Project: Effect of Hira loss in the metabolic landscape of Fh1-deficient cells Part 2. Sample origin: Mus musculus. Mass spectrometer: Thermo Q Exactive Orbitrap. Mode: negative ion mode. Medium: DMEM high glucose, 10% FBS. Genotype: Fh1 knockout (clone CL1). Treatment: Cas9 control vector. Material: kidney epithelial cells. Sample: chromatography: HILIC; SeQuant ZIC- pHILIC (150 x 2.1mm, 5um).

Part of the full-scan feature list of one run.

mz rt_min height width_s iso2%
330.077 10.70 9.3e4 6 -
153.072 10.70 9.0e4 25 -
90.971 10.70 9.0e4 16 -
307.167 10.70 8.9e4 13 -
201.041 10.70 8.5e4 14 -
215.056 10.72 2.4e5 14 -
315.124 10.72 2.3e5 6 -
593.145 10.72 2.0e5 7 -
226.109 10.72 1.3e5 13 -
261.055 10.72 1.3e5 11 -
73.794 10.72 1.2e5 9 -
166.040 10.72 1.1e5 19 -
359.122 10.72 1.1e5 5 -
229.072 10.72 1.0e5 14 -
105.032 10.72 9.8e4 7 -
149.061 10.72 9.5e4 6 -
72.009 10.74 5.3e5 9 -
404.054 10.74 5.3e5 11 -
217.064 10.74 5.0e5 6 -
173.045 10.74 3.4e5 17 -
324.095 10.74 2.3e5 7 -
145.051 10.74 2.3e5 22 -
104.039 10.74 2.3e5 6 -
107.050 10.74 1.7e5 11 -
209.078 10.74 1.6e5 5 -
191.056 10.74 1.6e5 10 -
127.040 10.74 1.5e5 25 -
326.125 10.74 1.4e5 12 -
342.168 10.74 1.1e5 5 -
146.013 10.74 1.0e5 19 -
136.040 10.74 9.4e4 26 -
386.004 10.76 4.5e5 14 -
388.001 10.76 4.1e5 15 -
517.165 10.76 4.0e5 27 -
306.141 10.76 2.6e5 6 -
318.077 10.76 1.5e5 6 -
362.066 10.76 1.3e5 5 -
187.098 10.76 1.2e5 35 -
801.833 10.76 1.1e5 6 -
87.055 10.76 1.0e5 14 -
76.521 10.78 9.5e5 6 -
304.061 10.78 6.2e5 19 -
321.088 10.78 3.5e5 26 -
636.147 10.78 2.5e5 11 -
431.092 10.78 2.4e5 10 -
767.145 10.78 2.1e5 11 -
113.061 10.78 2.0e5 36 -
824.250 10.78 2.0e5 22 -
542.058 10.78 1.2e5 10 -
148.044 10.78 9.5e4 29 -
406.002 10.80 3.1e5 14 -
153.067 10.80 1.5e5 5 -
73.569 10.80 1.1e5 11 -
73.030 10.82 8.7e5 16 -
288.067 10.82 5.5e5 19 -
228.099 10.82 2.3e5 12 -
245.078 10.82 2.1e5 11 -
100.041 10.82 2.0e5 7 -
248.024 10.82 1.7e5 9 -
160.007 10.82 1.6e5 6 -
179.046 10.82 1.5e5 10 -
210.089 10.82 1.3e5 11 -
143.044 10.82 1.3e5 14 -
328.059 10.84 8.8e5 27 -
220.147 10.84 5.7e5 569 -
177.034 10.84 2.4e5 12 -
86.025 10.84 1.9e5 14 -
260.089 10.84 1.8e5 9 -
149.097 10.84 1.6e5 5 -
112.986 10.84 1.4e5 12 -
185.057 10.84 1.4e5 12 -
73.570 10.84 1.2e5 11 -
306.022 10.86 6.0e5 17 -
418.070 10.86 5.5e5 16 -
121.041 10.86 4.4e5 51 -
146.038 10.86 2.8e5 11 -
254.079 10.86 2.8e5 19 -
262.087 10.86 2.6e5 11 -
129.541 10.86 2.4e5 7 -
338.067 10.86 1.4e5 11 -
78.959 10.86 1.2e5 6 -
74.991 10.88 2.3e5 80 -
306.116 10.88 1.9e5 22 -
100.004 10.88 1.1e5 27 -
306.133 10.90 5.2e5 16 -
153.533 10.90 3.1e5 10 -
93.019 10.90 1.6e5 12 -
161.046 10.92 8.2e5 26 -
343.995 10.92 2.7e5 19 -
146.063 10.92 2.4e5 15 -
225.099 10.92 1.9e5 15 -
146.094 10.92 1.8e5 11 -
145.999 10.92 1.6e5 11 -
197.057 10.92 1.5e5 10 -
122.033 10.92 1.4e5 9 -
146.039 10.94 8.3e5 7 -
110.985 10.94 8.0e5 10 -
84.009 10.94 7.1e5 86 -
85.030 10.94 5.4e5 56 -
809.157 10.94 3.9e5 12 -
